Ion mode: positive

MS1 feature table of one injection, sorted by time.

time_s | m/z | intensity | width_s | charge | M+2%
991 | 678.664 | 7.2e1 | 9 | - | -
991 | 422.359 | 7.1e1 | 7 | - | -
991 | 609.497 | 6.9e1 | 3 | - | -
991 | 715.555 | 6.8e1 | 8 | - | -
991 | 707.474 | 6.2e1 | 9 | - | -
991 | 837.576 | 5.3e1 | 8 | - | -
991 | 732.537 | 4.6e1 | 7 | - | -
992 | 468.378 | 1.4e2 | 8 | - | -
992 | 504.432 | 1.1e2 | 25 | - | -
992 | 571.443 | 9.9e1 | 3 | - | -
992 | 502.407 | 7.3e1 | 6 | - | -
992 | 525.397 | 5.1e1 | 5 | - | -
992 | 725.574 | 4.6e1 | 6 | - | -
992 | 760.546 | 4.6e1 | 2 | - | -
992 | 497.367 | 4.0e1 | 5 | - | -
992 | 605.555 | 1.2e2 | 9 | - | -
992 | 619.566 | 1.1e2 | 13 | - | -
992 | 735.433 | 9.2e1 | 5 | - | -
992 | 489.326 | 7.7e1 | 4 | - | -
992 | 637.612 | 6.4e1 | 5 | - | -
992 | 434.357 | 5.5e1 | 9 | - | -
992 | 352.291 | 4.6e1 | 3 | - | -
992 | 770.600 | 4.2e1 | 3 | - | -
993 | 642.551 | 1.2e2 | 4 | - | -
993 | 489.397 | 7.8e1 | 3 | - | -
993 | 515.413 | 7.6e1 | 5 | - | -
993 | 499.382 | 7.6e1 | 3 | - | -
993 | 516.429 | 7.2e1 | 10 | - | -
993 | 630.455 | 5.4e1 | 8 | - | -
993 | 794.548 | 4.8e1 | 2 | - | -
993 | 407.318 | 4.5e1 | 6 | - | -
993 | 802.586 | 4.2e1 | 2 | - | -
993 | 412.371 | 3.8e1 | 6 | - | -
993 | 661.478 | 1.3e2 | 10 | - | -
993 | 493.425 | 1.1e2 | 5 | - | -
993 | 638.616 | 1.0e2 | 7 | - | -
993 | 705.500 | 1.0e2 | 5 | - | -
993 | 746.536 | 1.0e2 | 12 | - | -
993 | 102.082 | 8.3e1 | 9 | - | -
993 | 541.434 | 6.9e1 | 8 | - | -
993 | 453.401 | 6.3e1 | 7 | - | -
993 | 690.661 | 6.1e1 | 4 | - | -
993 | 709.575 | 5.7e1 | 6 | - | -
993 | 354.279 | 5.5e1 | 7 | - | -
993 | 433.333 | 5.3e1 | 6 | - | -
993 | 313.233 | 4.5e1 | 3 | - | -
993 | 528.535 | 3.2e1 | 2 | - | -
994 | 616.558 | 1.3e2 | 4 | - | -
994 | 535.470 | 1.3e2 | 16 | - | -
994 | 662.625 | 1.2e2 | 13 | - | -
994 | 545.442 | 1.1e2 | 5 | - | -
994 | 543.426 | 9.7e1 | 11 | - | -
994 | 511.486 | 7.8e1 | 4 | - | -
994 | 394.328 | 7.4e1 | 9 | - | -
994 | 689.514 | 7.2e1 | 6 | - | -
994 | 697.576 | 6.0e1 | 3 | - | -
994 | 395.325 | 3.7e1 | 5 | - | -
994 | 531.416 | 1.3e2 | 5 | - | -
994 | 544.460 | 1.1e2 | 19 | - | -
994 | 559.465 | 1.0e2 | 4 | - | -
994 | 599.486 | 8.9e1 | 5 | - | -
994 | 514.512 | 4.9e1 | 5 | - | -
994 | 471.355 | 4.7e1 | 7 | - | -
994 | 336.288 | 4.6e1 | 5 | - | -
994 | 409.341 | 4.4e1 | 8 | - | -
994 | 920.660 | 4.3e1 | 5 | - | -
995 | 523.471 | 1.3e2 | 9 | - | -
995 | 676.634 | 8.8e1 | 9 | - | -
995 | 672.612 | 7.7e1 | 7 | - | -
995 | 583.578 | 7.5e1 | 30 | - | -
995 | 667.174 | 7.0e1 | 4 | - | -
995 | 710.596 | 6.2e1 | 4 | - | -
995 | 751.491 | 6.2e1 | 4 | - | -
995 | 377.291 | 6.0e1 | 3 | - | -
995 | 654.185 | 5.6e1 | 7 | 1 | -
995 | 668.184 | 5.4e1 | 3 | - | -
995 | 772.578 | 4.2e1 | 4 | - | -
995 | 511.380 | 4.2e1 | 6 | - | -
995 | 684.579 | 1.1e2 | 8 | - | -
995 | 609.585 | 1.1e2 | 16 | - | -
995 | 411.350 | 6.5e1 | 7 | - | -
995 | 541.527 | 5.3e1 | 4 | - | -
995 | 556.563 | 5.0e1 | 11 | - | -
995 | 402.280 | 4.7e1 | 9 | - | -
995 | 728.649 | 4.5e1 | 4 | - | -
995 | 405.316 | 3.9e1 | 6 | - | -
996 | 614.158 | 1.3e2 | 10 | - | -
996 | 597.476 | 8.7e1 | 9 | - | -
996 | 513.392 | 8.3e1 | 5 | - | -
996 | 421.344 | 6.4e1 | 8 | - | -
996 | 688.646 | 6.3e1 | 3 | - | -
996 | 644.478 | 5.1e1 | 5 | - | -
996 | 834.587 | 3.8e1 | 4 | - | -
996 | 358.255 | 3.7e1 | 8 | - | -
996 | 345.239 | 3.6e1 | 4 | - | -
996 | 472.369 | 3.1e1 | 3 | - | -
997 | 481.417 | 1.3e2 | 6 | - | -
997 | 379.295 | 1.2e2 | 41 | - | -
997 | 582.472 | 1.1e2 | 6 | - | -
997 | 575.506 | 9.3e1 | 8 | - | -
997 | 491.410 | 9.1e1 | 16 | - | -
997 | 685.563 | 7.8e1 | 5 | - | -
997 | 623.605 | 7.2e1 | 4 | - | -
997 | 474.379 | 6.1e1 | 4 | - | -
997 | 595.468 | 5.8e1 | 5 | - | -
997 | 352.295 | 5.4e1 | 4 | - | -
997 | 381.314 | 5.0e1 | 5 | - | -
997 | 802.602 | 5.0e1 | 4 | - | -
997 | 551.511 | 1.2e2 | 3 | - | -
997 | 650.630 | 1.1e2 | 9 | - | -
997 | 539.509 | 1.0e2 | 13 | - | -
997 | 463.383 | 9.5e1 | 16 | - | -
997 | 631.575 | 7.6e1 | 5 | - | -
997 | 488.390 | 6.6e1 | 5 | - | -
997 | 624.515 | 5.9e1 | 8 | - | -
997 | 793.544 | 5.1e1 | 5 | - | -
998 | 357.255 | 1.3e2 | 9 | - | -
998 | 530.433 | 1.1e2 | 8 | - | -
998 | 465.401 | 9.0e1 | 5 | - | -
998 | 652.650 | 8.0e1 | 3 | - | -
998 | 555.430 | 7.2e1 | 9 | - | -
998 | 419.339 | 6.8e1 | 7 | - | -
998 | 367.296 | 6.7e1 | 8 | - | -
998 | 703.514 | 6.7e1 | 6 | - | -
998 | 313.229 | 5.8e1 | 7 | - | -
998 | 727.607 | 4.9e1 | 3 | - | -
998 | 716.683 | 4.6e1 | 5 | - | -
998 | 444.329 | 3.9e1 | 3 | - | -
998 | 584.592 | 3.5e1 | 4 | - | -
998 | 702.674 | 3.4e1 | 4 | - | -
998 | 487.361 | 1.2e2 | 13 | - | -
998 | 455.383 | 9.8e1 | 4 | - | -
998 | 654.577 | 7.5e1 | 4 | - | -
998 | 442.340 | 5.4e1 | 4 | - | -
999 | 424.356 | 1.2e2 | 29 | - | -
999 | 493.432 | 9.9e1 | 4 | - | -
999 | 437.366 | 9.5e1 | 23 | - | -
999 | 501.383 | 9.4e1 | 5 | - | -
999 | 486.381 | 8.9e1 | 4 | - | -
999 | 394.333 | 7.1e1 | 4 | - | -
999 | 533.352 | 6.0e1 | 4 | - | -
999 | 715.563 | 5.7e1 | 4 | - | -
999 | 718.683 | 5.1e1 | 5 | - | -
999 | 383.312 | 3.1e1 | 6 | - | -
999 | 549.489 | 1.2e2 | 12 | - | -
999 | 436.373 | 1.2e2 | 11 | - | -
999 | 521.465 | 1.1e2 | 6 | - | -
999 | 688.634 | 9.7e1 | 3 | - | -
999 | 491.402 | 9.0e1 | 4 | - | -
999 | 422.345 | 8.5e1 | 4 | - | -
999 | 553.426 | 5.0e1 | 4 | - | -
999 | 541.536 | 5.0e1 | 5 | - | -
1000 | 167.033 | 1.3e2 | 5 | - | -
1000 | 466.411 | 1.2e2 | 25 | - | -
1000 | 478.419 | 9.3e1 | 4 | - | -
1000 | 517.423 | 9.1e1 | 5 | - | -
1000 | 415.289 | 9.0e1 | 60 | - | -
1000 | 533.462 | 9.0e1 | 8 | - | -
1000 | 261.143 | 8.6e1 | 5 | - | -
1000 | 453.396 | 6.8e1 | 3 | - | -
1000 | 669.546 | 6.7e1 | 6 | - | -
1000 | 661.465 | 6.6e1 | 4 | - | -
1000 | 661.615 | 6.5e1 | 10 | - | -
1000 | 583.477 | 6.4e1 | 5 | - | -
1000 | 353.291 | 4.1e1 | 4 | - | -
1000 | 638.630 | 8.9e1 | 13 | - | -
1000 | 423.338 | 8.4e1 | 7 | - | -
1000 | 502.412 | 8.3e1 | 7 | - | -
1000 | 439.376 | 8.1e1 | 11 | - | -
1000 | 484.476 | 6.8e1 | 14 | - | -
1000 | 377.292 | 6.2e1 | 9 | - | -
1000 | 352.291 | 4.3e1 | 5 | - | -
1001 | 551.501 | 1.3e2 | 3 | - | -
1001 | 437.367 | 1.0e2 | 12 | - | -
1001 | 525.502 | 8.7e1 | 3 | - | -
1001 | 498.490 | 8.4e1 | 8 | - | -
1001 | 408.346 | 6.8e1 | 7 | - | -
1001 | 625.615 | 4.5e1 | 7 | - | -
1001 | 514.514 | 4.2e1 | 4 | - | -
1002 | 603.526 | 1.1e2 | 4 | - | -
1002 | 633.579 | 1.0e2 | 3 | - | -
1002 | 783.554 | 8.5e1 | 5 | - | -
1002 | 291.248 | 5.3e1 | 16 | - | -
1002 | 747.529 | 4.6e1 | 4 | - | -
1002 | 513.508 | 4.5e1 | 5 | - | -
1002 | 547.358 | 4.4e1 | 6 | - | -
1002 | 706.498 | 3.4e1 | 3 | - | -
1002 | 591.537 | 1.3e2 | 18 | - | -
1002 | 438.371 | 1.3e2 | 20 | - | -
1002 | 489.400 | 8.7e1 | 5 | - | -
1002 | 443.327 | 8.4e1 | 14 | - | -
1002 | 533.357 | 7.1e1 | 6 | - | -
1002 | 500.395 | 5.7e1 | 5 | - | -
1002 | 355.287 | 4.8e1 | 13 | - | -
1002 | 785.589 | 4.1e1 | 4 | - | -
1002 | 444.337 | 4.0e1 | 6 | - | -
1002 | 215.125 | 3.9e1 | 13 | - | -
1002 | 511.366 | 3.8e1 | 4 | - | -
1003 | 577.517 | 1.3e2 | 12 | - | -
1003 | 505.424 | 1.3e2 | 3 | - | -
